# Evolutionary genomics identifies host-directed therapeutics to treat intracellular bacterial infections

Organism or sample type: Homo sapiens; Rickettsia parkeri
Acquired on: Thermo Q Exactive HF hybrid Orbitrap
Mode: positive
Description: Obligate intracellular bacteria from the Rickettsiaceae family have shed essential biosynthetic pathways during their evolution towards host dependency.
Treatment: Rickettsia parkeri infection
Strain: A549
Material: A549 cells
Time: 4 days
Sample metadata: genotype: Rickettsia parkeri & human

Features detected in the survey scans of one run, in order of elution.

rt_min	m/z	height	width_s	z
9.59	516.4546	5.1e5	4	-
9.59	756.0910	4.4e5	2	-
9.59	517.0558	3.7e5	3	-
9.59	356.5488	3.4e5	3	3
9.59	741.7172	3.3e5	1	3
9.59	318.1771	2.6e5	2	-
9.59	184.7771	2.6e5	8	-
9.59	198.1764	2.3e5	45	-
9.59	183.3734	2.1e5	5	-
9.60	286.1577	4.1e5	2	2
9.60	645.3164	3.1e5	3	-
9.60	385.7170	3.0e5	3	3
9.60	222.6557	2.3e5	2	-
9.60	251.6346	2.2e5	2	-
9.61	249.0717	1.6e6	3	1
9.61	696.4195	5.5e5	4	3
9.61	645.8173	4.6e5	4	2
9.61	366.0964	4.1e5	3	-
9.61	317.2183	3.7e5	3	-
9.61	262.1033	3.6e5	3	-
9.61	70.0652	3.4e5	7	-
9.61	115.0866	1.6e6	3	-
9.61	93.0738	1.3e6	3	-
9.61	664.3397	1.3e6	3	2
9.61	285.1192	1.0e6	3	1
9.61	114.0662	9.0e5	23	-
9.61	140.1411	7.5e5	3	-
9.61	443.2287	4.9e5	2	3
9.61	467.2543	4.6e5	3	2
9.61	292.1137	3.7e5	2	-
9.61	123.1145	3.5e5	3	-
9.61	155.0790	2.6e5	2	-
9.61	316.1632	2.2e5	2	-
9.62	100.0757	1.9e6	15	-
9.62	552.3376	3.4e5	3	2
9.62	715.9349	2.7e5	3	-
9.62	264.1447	2.2e5	2	-
9.62	765.9757	2.1e5	3	-
9.63	260.0529	2.6e6	3	1
9.63	756.3740	2.2e6	3	2
9.63	666.1321	1.6e6	3	1
9.63	437.1336	8.0e5	3	-
9.63	268.1027	5.3e5	3	-
9.63	414.5391	4.9e5	4	-
9.63	200.6188	3.9e5	5	-
9.63	502.9551	3.2e5	3	3
9.63	393.1268	2.8e5	3	-
9.64	638.3140	2.3e5	2	-
9.64	271.1820	2.3e5	3	-
9.64	428.5728	1.8e6	3	3
9.64	283.0189	1.5e6	5	1
9.64	642.3555	5.7e5	3	2
9.64	221.0767	3.3e5	3	-
9.65	180.0866	2.1e6	3	1
9.65	538.5883	1.9e6	4	3
9.65	521.0669	1.5e6	3	1
9.65	225.0158	9.8e5	3	-
9.65	257.1242	6.1e5	3	-
9.65	97.0285	5.4e5	4	-
9.65	414.8736	4.4e5	3	-
9.65	140.0107	4.1e5	4	-
9.65	359.0142	4.0e5	3	-
9.65	839.5560	4.0e5	3	-
9.65	145.0495	3.5e5	4	-
9.65	85.0284	3.2e5	3	-
9.65	781.0964	2.7e5	3	-
9.65	839.8426	2.6e5	3	-
9.65	574.1634	2.4e5	3	-
9.65	423.0896	2.2e5	3	-
9.65	839.2688	2.2e5	3	-
9.66	413.2562	2.5e6	3	2
9.66	777.4332	3.4e5	4	3
9.66	214.1052	3.3e5	17	-
9.66	839.6985	2.9e5	3	-
9.66	543.0487	5.6e5	4	-
9.66	279.7022	5.4e5	3	2
9.66	77.0390	4.1e5	7	-
9.66	204.1343	2.8e5	3	-
9.66	715.3438	2.3e5	3	2
9.67	666.6597	5.1e5	3	-
9.67	666.3733	4.4e5	2	-
9.67	453.7490	2.8e5	3	2
9.67	414.1607	2.2e5	2	-
9.68	93.0738	1.3e6	24	-
9.68	216.1236	5.9e5	4	2
9.68	320.1088	4.9e5	3	-
9.68	666.5164	4.0e5	3	-
9.68	666.8022	3.9e5	3	-
9.68	222.6556	3.6e5	3	-
9.68	472.0730	2.6e5	4	-
9.68	749.2818	2.6e5	2	-
9.68	715.5940	2.3e5	3	2
9.68	846.4347	2.2e5	4	-
9.69	74.0965	1.4e6	25	-
9.69	484.7548	9.2e5	3	2
9.69	846.1003	3.9e5	3	-
9.69	219.1339	3.3e5	3	-
9.69	777.2667	3.2e5	4	3
9.69	277.1526	2.7e5	3	-
9.69	276.1667	2.3e6	3	1
9.69	629.9277	1.3e6	3	-
9.69	243.1087	1.2e6	3	-
9.69	321.2208	1.2e6	3	2
9.69	845.7655	5.3e5	2	2
9.69	768.1229	3.6e5	5	-
9.69	431.2397	3.3e5	5	-
9.69	260.1683	2.7e5	3	-
9.69	612.0158	2.6e5	3	3
9.69	450.6142	2.4e5	4	-
9.69	808.1484	2.3e5	2	-
9.69	635.7339	2.2e5	3	-
9.70	345.1057	2.0e6	3	1
9.70	630.1279	1.5e6	3	-
9.70	630.3282	9.3e5	3	-
9.70	206.0553	7.9e5	5	-
9.70	630.5283	6.1e5	3	-
9.70	629.7272	5.7e5	3	1
9.70	787.1575	5.4e5	3	2
9.70	525.1075	4.5e5	3	3
9.70	359.1925	3.8e5	3	-
9.70	524.9405	3.8e5	3	3
9.70	584.6113	2.2e5	3	-
9.70	397.2613	2.2e5	4	-
9.70	194.1029	2.2e5	2	-
9.71	304.1867	6.7e5	3	-
9.71	401.2364	4.8e5	3	3
9.71	314.6685	4.0e5	2	-
9.71	250.0933	3.8e5	3	-
9.71	786.9071	3.1e5	3	2
9.71	298.0968	3.0e5	4	-
9.71	572.3229	2.7e5	5	3
9.71	820.4061	2.5e5	2	-
9.71	395.1092	2.4e5	4	-
9.71	820.5496	2.2e5	5	-
9.71	248.0876	5.6e5	2	-
9.71	626.3562	2.6e5	2	-
9.71	582.6903	2.5e5	3	-
9.71	496.3242	2.4e5	4	-
9.72	248.6657	9.7e5	4	2
9.72	288.6787	6.1e5	3	2
9.72	651.2453	5.1e5	3	-
9.72	321.7059	4.9e5	3	2
9.72	446.2357	4.4e5	3	-
9.72	634.2185	2.8e5	3	-
9.72	374.1291	2.7e5	3	-
9.72	417.9068	2.4e5	3	-
9.73	95.0491	8.7e5	14	-
9.73	454.1552	3.5e5	3	-
9.73	735.4153	2.6e5	3	-
9.74	370.7297	4.7e5	4	2
9.74	531.2996	3.0e5	4	2
9.74	406.2483	1.5e6	3	2
9.74	332.5618	1.1e6	3	2
9.74	284.1352	9.2e5	3	1
9.74	213.0982	7.9e5	3	-
9.74	762.0930	7.2e5	3	-
9.74	184.1190	5.4e5	5	-
9.74	735.2723	4.9e5	3	-
9.74	401.1507	2.6e5	3	-
9.74	347.1925	2.6e5	4	-
9.75	432.2200	1.6e6	2	1
9.75	184.0648	1.6e6	16	-
9.75	73.7892	7.8e5	3	-
9.75	271.1035	7.7e5	3	-
9.75	442.7635	5.8e5	3	2
9.75	270.1195	5.4e5	6	-
9.75	184.0865	4.0e5	10	-
9.75	647.3734	3.9e5	3	2
9.75	184.0300	3.8e5	3	-
9.75	73.7906	3.6e5	3	-
9.75	686.0977	3.5e5	3	1
9.75	166.0262	3.3e5	3	-
9.75	624.5213	2.9e5	3	-
9.75	747.0578	2.7e5	4	3
9.76	349.7316	5.6e5	3	2
9.76	676.3433	4.7e5	3	-
9.76	393.1613	4.1e5	3	-
9.76	676.1423	3.9e5	3	-
9.76	77.0390	4.1e5	7	-
9.77	184.0831	9.8e5	9	-
9.77	303.1773	5.5e5	2	-
9.77	675.9412	4.9e5	3	-
9.77	816.2760	2.6e5	2	-
9.77	820.6024	2.3e5	3	-
9.77	537.3275	2.2e5	2	3
9.78	304.1614	2.3e6	3	1
9.78	136.0618	1.6e6	6	1
9.78	285.1192	9.5e5	5	1
9.78	514.6062	5.9e5	3	3
9.78	179.0484	4.7e5	12	-
9.78	680.3412	3.5e5	3	2
9.78	184.1216	3.0e5	1	-
9.79	673.5395	1.9e6	3	-
9.79	305.1818	1.5e6	3	1
9.79	672.9380	1.4e6	3	1
9.79	184.9855	5.0e5	9	-
9.79	673.3391	2.0e6	3	-
9.79	243.1087	1.1e6	3	1
9.79	673.7399	7.7e5	3	-
9.79	251.1665	3.0e5	3	-
